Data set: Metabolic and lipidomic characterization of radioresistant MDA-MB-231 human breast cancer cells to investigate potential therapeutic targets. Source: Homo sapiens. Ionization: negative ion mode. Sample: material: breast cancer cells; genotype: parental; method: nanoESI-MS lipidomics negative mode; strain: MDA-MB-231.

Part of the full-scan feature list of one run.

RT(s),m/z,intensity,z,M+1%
83,565.1,1.0e4,-,-
83,561.6,5.8e3,-,-
83,564.2,9.9e3,-,-
83,885.6,8.5e3,-,-
83,609.0,6.6e3,-,-
83,582.7,5.3e3,-,-
84,586.9,7.8e3,-,-
84,610.3,5.7e3,-,-
84,563.9,8.1e3,-,-
84,584.2,9.0e3,-,-
84,539.2,5.2e3,-,-
84,788.4,8.1e3,-,-
84,787.2,5.3e3,-,-
84,594.1,9.5e3,-,-
85,587.2,6.0e3,-,-
85,558.8,5.5e3,-,-
85,563.9,7.6e3,-,-
85,536.0,5.2e3,-,-
85,786.1,8.5e3,-,-
85,561.9,6.7e3,-,-
85,596.2,5.2e3,-,-
85,747.7,5.9e3,-,-
86,584.2,7.9e3,-,-
86,885.6,7.5e3,-,-
86,558.9,5.6e3,-,-
86,563.9,8.1e3,-,-
86,564.5,7.0e3,-,-
86,585.8,5.7e3,-,-
86,537.1,1.1e4,-,-
86,887.7,5.7e3,-,-
86,584.9,1.1e4,-,-
86,609.1,6.0e3,-,-
86,536.6,8.5e3,-,-
87,563.1,1.5e4,-,-
87,562.1,7.1e3,-,-
87,760.4,7.0e3,1,54
87,785.3,5.1e3,-,-
87,586.8,6.4e3,-,-
87,534.7,6.5e3,-,-
87,760.3,6.5e3,1,57
87,760.6,5.8e3,-,-
87,565.9,5.8e3,-,-
87,747.6,5.5e3,-,-
87,786.2,9.0e3,1,60
87,535.4,7.5e3,-,-
87,786.7,8.2e3,-,-
87,566.2,7.1e3,-,-
88,594.2,9.3e3,-,-
88,785.7,7.9e3,-,-
88,787.4,5.6e3,-,-
88,582.8,5.1e3,-,-
88,562.4,8.0e3,-,-
88,536.1,5.9e3,-,-
88,586.1,6.7e3,-,-
88,788.6,8.1e3,-,-
88,568.2,5.3e3,-,-
88,788.1,5.9e3,-,-
89,564.8,8.2e3,-,-
89,887.6,5.8e3,-,-
89,747.6,5.2e3,-,-
89,565.6,6.3e3,-,-
89,537.0,1.2e4,-,-
89,786.5,7.9e3,-,-
89,760.4,6.2e3,-,-
89,759.9,5.6e3,-,-
89,566.1,6.7e3,1,55
89,586.9,6.4e3,1,48
89,536.1,5.6e3,-,-
90,561.5,6.4e3,-,-
90,563.4,1.2e4,-,-
90,535.2,8.2e3,-,-
90,559.0,6.7e3,1,56
90,747.6,5.2e3,-,-
90,586.8,7.2e3,-,-
90,761.3,5.5e3,1,36
91,563.0,1.4e4,-,-
91,760.2,7.2e3,-,-
91,537.2,1.0e4,1,33
91,564.2,9.2e3,-,-
91,610.4,5.5e3,-,-
91,562.2,8.2e3,-,-
91,565.1,9.7e3,-,-
91,585.0,1.1e4,-,-
91,786.4,8.5e3,-,-
92,788.3,8.0e3,-,-
92,760.6,5.6e3,-,-
92,608.4,5.4e3,-,-
92,887.7,5.4e3,-,-
92,788.0,6.3e3,-,-
92,559.0,5.7e3,-,-
92,587.1,7.2e3,-,-
92,564.8,7.8e3,-,-
92,609.0,6.2e3,-,-
92,565.3,9.0e3,-,-
92,585.4,7.4e3,-,-
92,561.2,6.9e3,-,-
93,561.9,6.0e3,-,-
93,566.1,6.7e3,-,-
93,595.1,5.4e3,-,-
93,596.4,5.2e3,-,-
93,747.6,5.2e3,-,-
93,787.5,5.4e3,-,-
93,566.2,7.5e3,-,-
93,790.5,5.2e3,-,-
93,610.6,5.1e3,-,-
93,785.3,6.2e3,-,-
94,535.2,8.6e3,-,-
94,610.1,5.9e3,-,-
94,539.2,5.7e3,-,-
94,747.7,5.5e3,-,-
94,785.6,5.2e3,-,-
94,561.9,5.3e3,-,-
94,807.6,5.2e3,-,-
95,786.3,8.7e3,-,-
95,534.8,6.6e3,-,-
95,787.0,6.2e3,-,-
95,596.2,5.6e3,-,-
95,584.5,1.1e4,-,-
95,585.0,1.1e4,1,54
95,564.7,6.4e3,-,-
95,536.4,6.0e3,-,-
95,609.4,5.5e3,-,-
95,885.6,7.4e3,-,-
95,610.8,5.7e3,-,-
95,788.4,8.8e3,-,-
95,586.7,6.8e3,-,-
95,586.3,6.0e3,-,-
96,785.8,7.0e3,-,-
96,760.3,6.1e3,1,72
96,887.7,5.6e3,1,56
96,608.5,6.0e3,-,-
96,759.9,5.9e3,-,-
96,584.0,5.7e3,-,-
96,535.1,8.4e3,-,-
97,537.1,1.1e4,-,-
97,562.0,6.1e3,-,-
97,558.9,5.8e3,-,-
97,584.8,1.1e4,-,-
97,563.7,6.3e3,-,-
97,596.1,5.3e3,-,-
97,786.7,7.0e3,-,-
97,565.1,9.3e3,-,-
98,786.0,9.3e3,-,-
98,594.2,9.3e3,1,52
98,566.2,6.9e3,-,-
98,586.2,6.5e3,-,-
98,535.3,7.8e3,-,-
98,760.1,5.8e3,-,-
98,536.5,5.3e3,-,-
98,564.2,8.7e3,-,-
98,566.1,6.5e3,-,-
98,578.2,5.4e3,-,-
99,565.4,7.9e3,-,-
99,536.1,5.9e3,-,-
99,788.4,8.5e3,-,-
99,561.4,5.2e3,-,-
99,584.4,8.5e3,-,-
99,760.3,6.9e3,-,-
99,786.7,6.3e3,-,-
99,587.1,6.8e3,-,-
99,559.0,6.0e3,-,-
100,563.2,1.4e4,-,-
100,885.6,8.8e3,-,-
100,559.2,5.5e3,-,-
100,747.6,6.1e3,1,66
100,568.2,5.5e3,-,-
100,566.4,6.3e3,-,-
100,616.1,5.1e3,-,-
100,537.1,1.1e4,-,-
100,564.1,9.9e3,-,-
100,535.0,9.6e3,1,54
100,608.7,5.5e3,-,-
100,786.5,7.6e3,-,-
101,785.8,9.4e3,-,-
101,565.3,8.6e3,-,-
101,586.0,6.2e3,-,-
101,561.1,6.6e3,-,-
101,787.3,5.3e3,-,-
101,537.1,1.0e4,1,46
101,560.7,5.6e3,-,-
101,562.4,5.8e3,-,-
102,788.3,8.4e3,-,-
102,594.2,8.3e3,-,-
102,760.1,6.3e3,-,-
102,562.0,6.6e3,-,-
102,583.1,5.4e3,-,-
102,788.9,6.5e3,-,-
102,887.6,6.1e3,-,-
102,566.3,6.3e3,-,-
102,563.8,7.5e3,-,-
102,596.3,5.2e3,1,56
103,535.4,7.9e3,-,-
103,561.1,6.0e3,-,-
103,788.6,7.5e3,-,-
103,585.8,6.2e3,-,-
103,610.8,5.9e3,-,-
103,885.6,7.5e3,-,-
103,563.5,1.1e4,-,-
103,609.2,5.5e3,-,-
104,760.6,6.5e3,1,51
